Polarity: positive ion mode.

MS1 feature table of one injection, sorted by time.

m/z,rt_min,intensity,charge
658.618,16.31,5.4e1,-
631.580,16.31,4.7e1,-
496.481,16.31,4.6e1,1
513.519,16.31,2.4e1,-
562.521,16.32,7.9e1,-
605.562,16.32,5.9e1,-
591.548,16.32,5.8e1,-
567.560,16.32,5.7e1,-
589.529,16.32,4.5e1,-
702.670,16.32,4.3e1,-
663.646,16.32,4.3e1,-
337.326,16.32,4.1e1,-
482.464,16.32,3.5e1,-
319.296,16.32,3.5e1,-
186.978,16.32,1.7e1,-
144.979,16.33,8.2e1,-
540.540,16.33,7.5e1,-
638.637,16.33,5.9e1,-
661.622,16.33,3.9e1,-
362.921,16.33,3.9e1,-
598.506,16.33,3.4e1,-
691.676,16.33,2.6e1,-
313.228,16.33,1.9e1,-
648.629,16.34,8.3e1,-
565.539,16.34,5.5e1,-
338.339,16.34,4.4e1,-
484.477,16.34,3.4e1,-
730.703,16.34,3.1e1,-
550.524,16.35,8.5e1,-
602.552,16.35,7.7e1,-
406.322,16.35,7.4e1,-
676.659,16.35,6.4e1,-
534.491,16.35,6.0e1,-
687.643,16.35,3.4e1,-
714.683,16.35,3.0e1,-
533.470,16.35,2.4e1,-
397.291,16.35,1.9e1,-
624.629,16.35,8.2e1,-
662.645,16.35,7.3e1,-
511.487,16.35,3.6e1,-
103.951,16.35,2.9e1,-
681.679,16.35,2.8e1,-
705.686,16.35,2.7e1,-
508.479,16.36,5.3e1,-
539.514,16.36,3.8e1,-
504.437,16.36,2.7e1,-
500.501,16.36,2.5e1,-
693.694,16.36,2.3e1,-
557.576,16.36,2.0e1,-
341.262,16.36,2.0e1,-
588.535,16.37,6.6e1,-
666.685,16.37,4.9e1,-
600.550,16.37,4.3e1,-
598.610,16.37,3.8e1,-
525.506,16.37,3.4e1,-
544.478,16.37,3.2e1,-
509.465,16.37,2.0e1,-
595.591,16.38,6.3e1,-
635.614,16.38,5.4e1,-
546.492,16.38,5.1e1,-
569.570,16.38,4.7e1,-
532.461,16.38,4.3e1,-
498.486,16.38,3.9e1,-
707.687,16.38,2.4e1,-
182.963,16.38,1.6e1,-
184.984,16.39,3.2e1,-
129.986,16.39,2.4e1,-
512.509,16.40,5.5e1,-
690.675,16.40,5.2e1,-
617.559,16.40,4.9e1,-
496.472,16.40,4.7e1,-
539.527,16.40,4.6e1,-
555.551,16.40,3.5e1,-
566.881,16.40,2.8e1,-
357.253,16.40,1.8e1,-
136.017,16.40,1.6e1,-
609.596,16.40,5.9e1,-
553.534,16.40,5.1e1,-
688.666,16.40,4.5e1,-
532.475,16.40,3.9e1,-
506.454,16.40,3.3e1,-
385.285,16.40,1.8e1,-
593.572,16.41,6.4e1,-
658.607,16.41,6.3e1,-
692.687,16.41,4.6e1,-
680.698,16.41,4.2e1,-
143.064,16.41,4.2e1,-
601.535,16.41,3.8e1,-
675.634,16.41,3.4e1,-
544.466,16.41,2.5e1,-
585.492,16.41,2.3e1,-
115.085,16.41,1.8e1,-
468.458,16.41,1.8e1,-
548.502,16.42,7.1e1,-
526.521,16.42,6.2e1,-
672.627,16.42,5.6e1,1
642.577,16.42,5.4e1,-
666.671,16.42,5.3e1,-
510.496,16.42,5.3e1,-
603.545,16.42,4.8e1,-
645.607,16.42,4.5e1,-
634.860,16.42,2.8e1,-
484.467,16.42,2.5e1,-
102.090,16.42,1.9e1,-
616.575,16.43,7.4e1,-
642.589,16.43,4.7e1,-
670.611,16.43,4.4e1,-
684.621,16.43,4.4e1,-
615.549,16.43,3.6e1,-
746.731,16.43,2.9e1,-
466.421,16.43,1.8e1,-
534.484,16.44,6.6e1,-
146.977,16.44,4.2e1,-
556.563,16.44,3.9e1,-
587.510,16.44,3.5e1,-
682.637,16.44,2.6e1,-
521.476,16.44,2.6e1,-
607.580,16.45,7.0e1,-
103.956,16.45,3.1e1,-
541.542,16.45,2.9e1,-
668.692,16.45,2.6e1,-
551.524,16.46,4.7e1,-
112.014,16.46,3.9e1,-
537.506,16.46,3.9e1,-
413.261,16.46,3.8e1,-
679.677,16.46,3.3e1,-
514.515,16.46,2.3e1,-
144.980,16.46,8.6e1,-
588.540,16.46,7.0e1,-
522.497,16.46,5.8e1,-
628.560,16.46,5.7e1,-
645.588,16.46,4.5e1,-
520.472,16.46,4.3e1,-
718.702,16.46,3.5e1,-
706.684,16.46,3.3e1,-
535.495,16.46,3.1e1,-
794.532,16.46,2.1e1,-
102.087,16.46,1.6e1,-
581.573,16.47,6.3e1,-
577.530,16.47,5.2e1,-
621.608,16.47,5.0e1,-
656.595,16.47,4.5e1,-
716.678,16.47,3.1e1,-
650.638,16.48,8.0e1,-
538.518,16.48,7.9e1,-
660.634,16.48,7.2e1,-
577.537,16.48,5.8e1,-
617.578,16.48,4.5e1,-
639.634,16.48,3.9e1,-
668.598,16.48,3.5e1,-
598.627,16.48,2.6e1,-
406.323,16.49,7.2e1,-
614.549,16.49,5.8e1,-
583.589,16.49,4.2e1,-
469.925,16.49,2.4e1,-
750.520,16.49,2.0e1,-
605.894,16.49,1.9e1,-
838.819,16.49,1.7e1,-
648.627,16.50,8.2e1,-
565.542,16.50,5.4e1,-
560.506,16.50,4.9e1,-
574.530,16.50,4.8e1,-
633.594,16.50,4.8e1,-
749.532,16.50,3.8e1,-
572.506,16.50,3.8e1,-
566.878,16.50,3.6e1,-
528.526,16.50,2.8e1,-
701.660,16.50,2.7e1,-
703.682,16.50,2.4e1,-
401.926,16.50,2.0e1,-
505.447,16.50,1.9e1,-
522.491,16.51,5.2e1,-
625.637,16.51,3.2e1,-
506.463,16.51,2.8e1,-
326.879,16.51,2.2e1,-
397.320,16.51,7.2e1,-
652.649,16.51,4.8e1,-
647.616,16.51,4.6e1,-
553.546,16.51,4.3e1,-
686.636,16.51,3.9e1,-
494.461,16.51,3.2e1,-
434.360,16.51,2.8e1,-
544.478,16.51,2.6e1,-
399.301,16.51,2.4e1,-
341.262,16.51,1.5e1,-
157.079,16.52,6.1e1,-
534.489,16.52,5.8e1,-
678.670,16.52,5.3e1,-
510.499,16.52,5.1e1,-
600.536,16.52,4.9e1,-
642.589,16.52,4.8e1,-
692.692,16.52,4.7e1,-
362.916,16.52,4.5e1,-
651.641,16.52,4.3e1,-
537.507,16.52,4.3e1,-
129.986,16.52,3.6e1,-
547.489,16.52,2.7e1,-
691.667,16.52,2.4e1,-
490.434,16.52,1.8e1,-
470.454,16.52,1.7e1,-
595.590,16.53,6.3e1,-
628.573,16.53,4.8e1,-
659.604,16.53,4.7e1,-
690.674,16.53,4.5e1,-
511.503,16.53,3.2e1,-
760.742,16.53,2.2e1,-
744.735,16.53,2.2e1,-
717.703,16.53,2.1e1,-
683.608,16.53,1.9e1,-
688.662,16.54,5.0e1,-
539.516,16.54,3.9e1,-
158.961,16.55,7.5e1,-
610.619,16.55,7.1e1,-
540.537,16.55,6.4e1,-
660.625,16.55,6.1e1,-
688.651,16.55,4.8e1,-
664.669,16.55,4.7e1,-
623.606,16.55,4.3e1,-
677.654,16.55,4.0e1,-
671.596,16.55,3.0e1,-
498.899,16.56,4.2e1,-
665.650,16.56,4.0e1,-
572.488,16.56,3.2e1,-
554.545,16.57,7.3e1,-
524.507,16.57,6.9e1,-
652.658,16.57,5.6e1,-
586.530,16.57,4.2e1,-
601.527,16.57,3.8e1,-
484.477,16.57,3.6e1,-
721.690,16.57,1.9e1,-
512.512,16.57,4.9e1,-
690.667,16.57,4.8e1,-
520.477,16.57,4.6e1,-
575.524,16.57,3.8e1,-
702.849,16.57,3.7e1,-
443.335,16.57,2.7e1,-
469.921,16.57,2.4e1,-
756.718,16.57,1.7e1,-
581.566,16.58,6.4e1,-
617.561,16.58,5.4e1,-
591.550,16.58,5.2e1,-
906.831,16.58,1.8e1,-
624.621,16.59,6.4e1,-
597.602,16.59,4.5e1,-
680.690,16.59,4.2e1,-
487.355,16.59,2.9e1,-
401.937,16.59,2.2e1,-
531.377,16.59,2.2e1,-
136.021,16.59,1.8e1,-
508.476,16.60,4.8e1,-
631.584,16.60,4.7e1,-
659.618,16.60,4.6e1,-
589.533,16.60,4.4e1,-
506.450,16.60,3.5e1,-
627.546,16.60,3.0e1,-
693.675,16.60,2.8e1,-
326.866,16.60,1.8e1,-
674.636,16.61,5.7e1,-
496.475,16.61,3.9e1,-
694.693,16.61,3.8e1,-
613.519,16.61,3.6e1,-
702.862,16.61,3.3e1,-
103.955,16.61,2.3e1,-
720.744,16.61,2.0e1,-
538.524,16.62,7.7e1,-
265.958,16.62,6.3e1,-
595.589,16.62,5.4e1,-
563.527,16.62,4.3e1,-
146.980,16.62,4.1e1,-
547.483,16.62,3.3e1,-
587.522,16.62,2.8e1,-
726.670,16.62,2.3e1,-
518.466,16.62,1.9e1,-
407.322,16.62,1.9e1,-
550.521,16.62,8.0e1,-
546.485,16.62,4.4e1,-
700.663,16.62,3.5e1,-
718.694,16.62,3.5e1,-
492.446,16.62,2.7e1,-
399.306,16.62,2.6e1,-
648.632,16.63,8.7e1,-
630.578,16.63,6.0e1,-
645.601,16.63,3.9e1,-
537.504,16.63,3.9e1,-
715.687,16.63,2.2e1,-
505.440,16.63,1.7e1,-
610.612,16.64,7.6e1,-
579.555,16.64,6.6e1,-
485.371,16.64,5.2e1,-
691.663,16.64,3.9e1,-
669.615,16.64,2.8e1,-
714.671,16.64,2.7e1,-
699.629,16.64,1.9e1,-
638.643,16.65,5.5e1,-
526.512,16.65,5.3e1,-
146.976,16.65,4.0e1,-
566.887,16.65,3.9e1,-
625.626,16.65,3.6e1,-
561.505,16.65,3.1e1,-
521.465,16.65,2.1e1,-
186.140,16.65,1.8e1,-
658.608,16.66,5.9e1,-
675.635,16.66,3.9e1,-
509.465,16.66,2.5e1,-
401.932,16.66,2.2e1,-
512.506,16.67,4.8e1,-
663.650,16.67,3.8e1,-
702.848,16.67,3.3e1,-
615.134,16.67,1.7e1,-
549.507,16.68,3.8e1,-
429.232,16.68,5.7e1,-
597.602,16.68,4.3e1,-
615.542,16.68,4.1e1,-
279.155,16.68,4.1e1,-
716.677,16.68,4.0e1,-
802.776,16.68,2.6e1,-
481.250,16.68,2.1e1,-
636.629,16.69,8.5e1,-
429.239,16.69,5.6e1,-
574.517,16.69,5.4e1,-
690.669,16.69,5.1e1,-
572.507,16.69,4.7e1,-
598.602,16.69,3.5e1,-
167.032,16.69,3.5e1,-
559.482,16.69,3.0e1,-
736.673,16.69,2.8e1,-
653.648,16.69,2.5e1,-
111.014,16.69,2.5e1,-
526.521,16.70,6.6e1,-
783.563,16.70,5.4e1,-
560.502,16.70,4.7e1,-
612.181,16.70,2.9e1,-
524.507,16.71,6.7e1,-
670.608,16.71,4.9e1,-
583.581,16.71,4.3e1,-
143.063,16.71,3.2e1,-
720.718,16.71,2.8e1,-
663.438,16.71,2.2e1,-
443.325,16.71,2.1e1,-
938.738,16.71,1.9e1,-
170.093,16.71,1.9e1,-
610.173,16.72,6.1e1,1
633.597,16.72,6.0e1,-
666.641,16.72,5.7e1,-
635.608,16.72,5.3e1,-
534.490,16.72,4.7e1,-
688.652,16.72,4.6e1,-
512.513,16.72,3.9e1,-
469.920,16.72,3.1e1,-
694.715,16.72,3.0e1,-
624.183,16.72,2.8e1,-
497.485,16.72,2.0e1,-
605.894,16.72,1.8e1,-
588.535,16.73,7.3e1,-
591.548,16.73,5.1e1,-
532.467,16.73,4.5e1,-
639.536,16.73,2.3e1,-
530.838,16.73,2.1e1,-
557.450,16.73,1.9e1,-
709.704,16.73,1.7e1,-
763.532,16.73,1.7e1,-
576.530,16.73,8.6e1,-
588.528,16.73,6.3e1,-
563.520,16.73,5.2e1,-
586.533,16.73,4.8e1,-
487.364,16.73,3.1e1,-
685.432,16.73,2.4e1,-
556.559,16.74,3.2e1,-
598.506,16.74,3.1e1,-
607.580,16.75,7.1e1,-
548.509,16.75,6.8e1,-
144.982,16.75,6.4e1,-
619.578,16.75,6.1e1,-
605.567,16.75,6.0e1,-
567.549,16.75,5.2e1,-
498.890,16.75,3.6e1,-
630.588,16.76,7.6e1,-
406.327,16.76,6.1e1,-
700.660,16.76,3.9e1,-
535.491,16.76,3.5e1,-
593.564,16.77,6.7e1,-
652.647,16.77,5.7e1,-
362.925,16.77,5.7e1,-
647.602,16.77,5.0e1,-
680.675,16.77,4.8e1,-
698.661,16.77,3.7e1,-
559.485,16.77,2.9e1,-
639.663,16.77,2.5e1,-
754.713,16.77,2.1e1,-
699.638,16.77,2.1e1,-
679.681,16.77,1.8e1,-
562.525,16.78,8.1e1,-
265.961,16.78,6.2e1,-
711.668,16.78,2.1e1,-
621.591,16.79,7.1e1,-
628.569,16.79,5.9e1,-
614.554,16.79,4.6e1,-
589.533,16.79,4.5e1,-
597.591,16.79,4.3e1,-
566.880,16.79,3.9e1,-
